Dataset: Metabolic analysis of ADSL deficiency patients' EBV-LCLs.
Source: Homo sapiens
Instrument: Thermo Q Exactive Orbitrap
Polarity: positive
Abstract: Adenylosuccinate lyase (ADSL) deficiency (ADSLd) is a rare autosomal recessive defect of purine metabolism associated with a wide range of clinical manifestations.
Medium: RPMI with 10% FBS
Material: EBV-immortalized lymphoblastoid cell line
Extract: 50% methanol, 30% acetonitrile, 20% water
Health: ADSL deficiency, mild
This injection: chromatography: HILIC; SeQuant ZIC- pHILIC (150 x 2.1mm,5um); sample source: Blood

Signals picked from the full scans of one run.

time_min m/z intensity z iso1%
7.17 88.076 1.0e6 1 6
7.20 143.082 1.5e7 1 6
7.26 123.084 4.2e6 - -
7.28 88.076 1.1e6 - -
7.32 144.982 3.8e6 - -
7.32 146.980 1.7e6 - -
7.32 136.076 1.3e6 - -
7.34 122.081 1.3e8 1 5
7.34 104.071 1.3e7 1 4
7.36 182.081 5.7e6 1 8
7.40 101.071 1.4e7 - -
7.40 333.169 2.7e6 1 11
7.40 122.086 1.1e6 - -
7.43 162.104 1.5e6 - -
7.47 144.982 4.8e6 - -
7.49 123.085 4.4e6 - -
7.53 165.113 3.9e6 - -
7.53 88.076 1.3e6 - -
7.55 162.112 2.9e8 1 7
7.55 124.087 1.0e7 1 8
7.55 83.060 6.6e6 - -
7.55 166.097 6.0e6 - -
7.55 144.982 5.8e6 - -
7.55 125.071 3.0e6 - -
7.55 163.110 1.2e6 - -
7.55 245.113 9.3e5 - -
7.59 162.118 1.2e6 - -
7.66 144.102 1.0e6 - -
7.68 162.107 1.5e6 - -
7.70 116.071 3.2e6 - -
7.72 165.114 3.5e6 - -
7.72 88.076 1.1e6 - -
7.72 141.114 1.1e6 - -
7.76 128.954 1.8e6 - -
7.78 160.133 4.5e6 1 9
7.87 146.118 4.0e7 1 0
7.89 147.121 3.1e6 1 5
7.91 144.102 4.4e6 1 8
8.06 101.071 1.3e7 - -
8.06 166.053 4.1e6 1 5
8.06 88.076 1.3e6 1 6
8.08 148.097 1.2e6 - -
8.12 116.071 2.6e6 - -
8.16 144.982 6.1e6 - -
8.18 101.071 1.2e7 - -
8.18 104.071 8.2e6 - -
8.29 128.954 1.8e6 - -
8.37 175.108 1.6e6 1 8
8.44 88.076 1.1e6 - -
8.48 116.071 2.3e6 - -
8.54 101.071 1.1e7 - -
8.65 101.071 1.0e7 - -
8.65 180.087 3.6e6 1 6
8.65 146.980 3.0e6 - -
8.65 141.113 1.2e6 - -
8.67 185.056 1.2e6 1 9
8.73 104.071 8.5e6 - -
8.77 101.071 1.0e7 - -
8.77 128.954 1.8e6 - -
8.86 101.071 9.7e6 - -
8.86 83.060 5.9e6 - -
8.94 118.086 1.0e7 - -
8.96 101.071 1.1e7 - -
9.03 190.107 3.5e6 - -
9.09 120.066 1.1e7 1 5
9.09 102.055 1.9e6 1 5
9.09 88.076 1.5e6 1 5
9.11 149.128 2.5e6 1 8
9.13 231.097 1.4e6 1 12
9.15 147.076 1.3e6 - -
9.17 125.071 2.4e6 - -
9.19 128.018 1.9e6 - -
9.23 167.048 5.3e6 1 4
9.25 126.022 4.6e7 1 2
9.25 147.076 2.2e6 1 6
9.25 251.036 2.2e6 1 5
9.28 148.004 2.0e6 - -
9.28 143.049 1.1e6 - -
9.30 174.087 1.1e6 1 6
9.32 171.113 1.4e7 - -
9.32 104.071 1.1e7 - -
9.32 125.071 2.7e6 - -
9.32 215.066 1.5e6 - -
9.32 88.076 1.0e6 - -
9.40 169.986 1.1e6 - -
9.42 118.086 1.2e7 - -
9.42 144.982 6.6e6 - -
9.42 122.081 3.0e6 - -
9.44 86.060 1.9e6 - -
9.44 343.153 1.6e6 1 15
9.48 132.066 1.2e8 1 5
9.48 234.077 1.1e7 - -
9.48 445.165 1.2e6 1 21
9.50 106.086 2.6e6 1 5
9.53 250.051 1.1e6 - -
9.55 194.102 1.1e6 - -
9.57 144.982 6.8e6 - -
9.57 83.060 6.4e6 - -
9.57 247.140 1.5e6 1 9
9.61 132.077 6.7e8 - -
9.63 90.055 1.1e7 1 4
9.63 83.060 6.1e6 - -
9.63 343.164 1.7e6 1 15
9.63 133.069 1.6e6 - -
9.65 88.076 1.3e6 - -
9.67 132.077 8.7e8 1 5
9.67 101.071 1.0e7 - -
9.67 154.059 2.1e6 - -
9.69 90.055 1.1e7 1 4
9.69 83.060 5.6e6 - -
9.69 263.146 1.9e6 - -
9.71 133.074 1.1e7 1 4
9.71 132.083 5.3e6 - -
9.71 132.091 2.9e6 - -
9.71 132.085 2.5e6 - -
9.73 132.072 8.2e6 - -
9.73 132.082 6.1e6 - -
9.73 134.081 4.3e6 - -
9.73 132.061 3.9e6 - -
9.73 132.093 2.9e6 - -
9.73 114.066 2.8e6 - -
9.73 132.119 2.3e6 - -
9.73 128.954 1.7e6 - -
9.73 132.037 1.5e6 - -
9.73 132.096 1.2e6 - -
9.76 148.097 2.0e6 - -
9.76 132.088 1.2e6 - -
9.78 133.080 3.3e7 1 2
9.80 132.062 1.5e6 - -
9.82 258.110 1.6e7 1 8
9.84 280.092 1.8e6 1 9
9.84 574.094 1.6e6 1 19
9.86 118.086 1.2e7 - -
9.86 129.066 6.3e6 1 6
9.86 133.074 3.7e6 - -
9.86 110.071 2.0e6 1 6
9.88 156.077 1.8e7 1 6
9.88 104.071 1.0e7 1 5
9.88 110.027 4.1e6 - -
9.88 261.108 1.1e6 1 12
9.97 143.082 3.9e6 - -
9.97 172.116 1.4e6 1 7
10.01 122.081 2.2e6 - -
10.03 131.053 2.0e6 - -
10.09 170.058 7.2e6 1 4
10.09 216.066 1.0e6 - -
10.14 445.165 1.8e6 1 18
10.16 130.045 1.9e6 - -
10.16 402.128 9.7e5 1 20
10.18 169.058 3.3e7 1 6
10.18 171.076 2.5e7 - -
10.18 191.040 2.6e6 1 5
10.18 315.127 2.0e6 - -
10.18 147.060 1.5e6 - -
10.18 337.109 1.1e6 - -
10.18 130.037 9.5e5 - -
10.20 151.048 2.3e6 - -
10.22 147.076 5.3e8 1 0
10.22 130.050 2.9e8 1 0
10.22 148.080 3.1e7 1 2
10.22 131.053 1.6e7 1 3
10.22 146.093 1.4e7 1 5
10.22 101.071 1.4e7 1 6
10.22 84.044 9.0e6 1 5
10.22 358.164 5.4e6 1 13
10.22 148.073 4.4e6 1 7
10.22 102.055 1.7e6 - -
10.24 124.087 5.4e6 - -
10.24 172.080 2.1e6 - -
10.24 185.032 1.6e6 - -
10.26 130.045 2.4e6 - -
10.26 147.081 2.3e6 - -
10.26 130.054 1.6e6 - -
10.26 152.032 1.5e6 - -
10.26 147.028 1.1e6 - -
10.26 130.035 1.1e6 - -
10.28 101.071 1.4e7 1 6
10.28 147.058 1.8e6 - -
10.28 88.076 1.1e6 - -
10.28 147.126 9.8e5 - -
10.30 133.061 1.7e7 1 4
10.32 104.071 1.5e7 - -
10.32 155.043 1.6e6 - -
10.32 147.095 1.2e6 - -
10.37 177.025 1.1e6 - -
10.39 83.060 7.0e6 - -
10.41 104.071 3.6e7 1 5
10.41 90.055 5.1e6 1 4
10.43 128.954 9.6e5 - -
10.47 104.071 3.9e7 1 4
10.47 87.044 4.3e6 1 7
10.47 86.060 3.9e6 1 5
10.51 666.132 1.1e6 1 23
10.53 136.062 2.9e6 - -
10.56 348.070 1.1e7 1 10
10.56 139.018 1.0e6 - -
10.58 315.158 1.9e6 1 16
10.60 559.158 1.7e6 1 29
10.60 102.055 1.6e6 - -
10.62 118.086 1.6e7 - -
10.62 122.081 1.7e6 1 4
10.64 144.982 8.6e6 1 6
10.64 83.060 8.0e6 1 6
10.64 76.039 4.2e6 - -
10.64 84.044 4.0e6 - -
10.64 106.050 2.7e6 - -
10.64 179.048 1.4e6 - -
10.64 101.060 1.2e6 - -
10.64 100.076 1.1e6 - -
10.66 308.091 1.1e8 1 11
10.66 330.073 1.1e7 1 9
10.66 519.179 2.3e6 1 21
10.66 212.085 9.2e5 - -
10.70 84.044 6.5e6 1 5
10.72 148.060 3.7e8 1 0
10.72 212.095 1.3e8 - -
10.72 130.050 7.4e7 1 0
10.72 102.055 1.2e7 1 5
10.72 171.076 8.9e6 1 10
10.72 214.091 5.3e6 - -
10.72 131.053 3.9e6 1 2
10.74 149.064 2.1e7 1 1
10.74 664.116 7.3e6 1 27
10.74 359.148 1.7e6 1 14
10.76 118.061 1.6e7 1 3
10.78 192.024 1.7e6 1 5
10.81 329.149 9.4e5 1 14
10.83 213.098 8.9e6 1 10
10.83 190.107 4.1e6 1 10
10.83 332.562 3.7e6 2 31
10.83 123.055 3.4e6 - -
10.83 361.183 1.8e6 1 13
10.89 146.980 2.7e6 - -
10.89 250.051 2.3e6 1 9
10.95 234.077 1.7e7 1 7
10.95 166.098 3.3e6 1 11
10.95 125.071 2.2e6 - -
10.95 445.165 1.4e6 1 16
10.95 157.170 1.1e6 - -
10.95 88.076 9.6e5 - -
10.97 144.982 5.7e6 - -
10.99 178.009 1.4e6 - -
11.01 147.076 4.7e7 1 5
11.01 118.086 2.5e7 1 5
11.01 132.077 1.9e7 - -
11.01 171.113 1.8e7 - -
11.01 101.071 1.0e7 - -
11.01 194.085 9.4e6 - -
11.01 124.087 7.8e6 - -
11.01 116.071 5.7e6 - -
11.01 189.123 3.9e6 - -
11.01 148.097 2.7e6 - -
11.01 139.018 2.3e6 - -
11.01 131.053 2.1e6 - -
11.01 102.055 2.0e6 - -
11.01 84.044 1.7e6 - -
11.01 146.092 1.3e6 - -
11.01 270.148 1.1e6 - -
11.01 216.067 1.1e6 - -
11.01 88.039 1.0e6 - -
11.01 129.066 9.6e5 - -
11.01 252.144 9.4e5 - -
11.04 134.045 1.3e7 1 4
11.06 176.103 1.6e6 - -
11.08 395.161 6.5e6 1 12
11.08 156.042 3.6e6 - -
11.08 184.062 3.0e6 - -
11.08 339.108 2.0e6 - -
11.08 184.058 1.3e6 - -
11.10 427.106 3.4e6 1 14
11.10 184.002 1.1e6 - -
11.12 367.139 3.4e7 1 11
11.12 184.082 6.4e6 - -
11.12 578.227 2.9e6 1 21
11.12 184.042 1.7e6 - -
11.12 184.055 1.4e6 - -
11.12 184.107 9.3e5 - -
11.14 262.051 2.8e7 1 4
11.14 185.071 3.9e6 - -
11.14 125.000 2.6e6 - -
11.14 550.206 1.8e6 1 10
11.16 184.073 1.2e9 1 5
11.16 206.055 2.2e7 1 7
11.16 83.060 6.8e6 - -
11.16 98.984 1.4e6 - -
11.16 572.188 9.4e5 - -
11.16 245.113 9.2e5 - -
11.18 389.121 5.8e6 1 12
11.18 600.209 1.3e6 1 19
11.20 120.102 3.4e6 - -
11.20 184.085 1.9e6 - -
11.20 228.037 1.1e6 - -
11.20 102.091 9.9e5 - -
11.22 184.094 1.4e6 - -
11.22 628.230 1.1e6 1 36
11.22 184.090 1.1e6 - -
11.25 417.143 4.8e6 1 14
11.25 284.033 1.4e6 - -
11.29 445.165 2.9e6 1 19
11.37 250.051 2.4e6 - -
11.48 143.082 2.5e6 - -
11.56 74.096 1.7e6 - -
11.60 125.071 1.4e6 - -
11.69 104.071 7.3e6 - -
11.69 101.071 6.7e6 - -
11.69 399.144 4.9e6 1 17
11.69 74.096 3.3e6 1 6
11.69 123.055 1.0e6 - -
11.71 234.077 2.3e7 1 8
11.71 171.113 1.0e7 - -
11.71 124.087 6.6e6 - -
11.71 608.089 3.8e6 1 16
11.71 204.087 2.0e6 1 8
11.71 132.077 1.5e6 - -
11.71 625.115 1.4e6 1 21
11.71 212.043 1.4e6 - -
11.71 216.066 1.3e6 1 8
11.71 630.071 1.2e6 1 19
11.71 186.076 1.0e6 1 7
11.81 128.954 1.9e6 - -
11.88 144.982 6.1e6 - -
11.88 125.071 1.5e6 - -
11.88 142.026 1.2e6 - -
11.88 122.081 1.2e6 - -
11.88 88.076 1.0e6 - -
11.96 142.026 2.5e6 1 3
12.03 144.982 5.7e6 - -
12.09 428.037 7.1e6 1 10
12.30 104.107 5.5e7 - -
12.32 146.980 2.7e6 - -
12.34 114.091 1.7e6 1 9
12.41 104.107 1.3e8 1 5
12.43 131.118 7.1e6 1 7
12.45 114.091 2.2e6 - -
12.45 104.104 1.0e6 - -
12.45 142.948 9.5e5 - -
12.49 584.089 1.3e6 1 21
12.51 422.036 9.4e5 - -
12.60 617.948 9.6e5 - -
12.64 171.113 6.3e6 - -
12.66 144.982 5.1e6 - -
12.66 83.060 3.4e6 - -
12.70 101.071 5.8e6 - -
12.70 143.082 1.9e6 - -
12.79 375.115 4.0e6 1 15
12.81 242.642 2.0e6 2 30
12.83 265.112 1.1e6 1 13
12.95 171.113 6.8e6 - -
13.04 171.113 6.9e6 - -
13.06 621.444 2.1e6 - -
13.06 621.193 1.6e6 2 73
13.08 710.077 5.5e6 - -
13.08 710.364 2.5e6 - -
13.08 709.648 1.8e6 1 39
13.10 709.934 5.7e6 1 4
13.10 709.791 4.5e6 1 10
13.10 710.221 3.9e6 - -
13.10 828.089 2.8e6 1 7
13.10 828.256 2.6e6 1 4
13.10 828.423 2.0e6 - -
13.12 194.085 3.7e6 1 9
13.12 508.003 3.7e6 1 11
13.12 621.569 1.6e6 - -
13.14 828.590 1.2e6 - -
13.16 827.922 1.9e6 1 22
13.19 171.113 6.4e6 - -
13.21 621.318 2.3e6 - -
13.23 710.507 1.4e6 - -
13.29 136.062 1.0e7 1 6
13.29 171.113 7.1e6 - -
13.31 247.094 1.4e6 1 12
13.46 104.071 5.6e6 - -
13.46 144.982 5.0e6 - -
13.46 148.097 1.5e6 - -
13.61 203.150 3.3e6 1 9
13.65 164.128 2.7e6 1 8
13.80 160.076 1.5e6 1 12
13.91 171.113 6.6e6 - -
13.91 143.082 1.8e6 - -
13.93 234.077 5.0e6 1 7
13.93 144.982 4.6e6 - -
14.04 144.982 4.6e6 - -
14.06 369.249 9.6e5 1 18
14.10 189.160 1.8e6 1 10
14.36 139.018 1.9e6 - -
14.45 133.097 1.9e6 1 5
14.45 116.071 1.8e6 1 6
14.59 161.128 4.0e6 1 7
14.59 144.102 9.7e5 1 7
14.68 171.113 6.9e6 - -
14.98 246.181 1.6e6 1 11
15.06 157.170 1.2e6 - -
15.25 144.982 4.7e6 - -
15.38 147.113 1.3e6 1 7
15.44 144.982 4.7e6 - -
15.44 128.953 1.5e6 - -
15.49 88.076 9.5e5 - -
15.66 144.982 4.7e6 - -
15.76 144.982 4.5e6 - -
15.76 83.060 2.0e6 - -
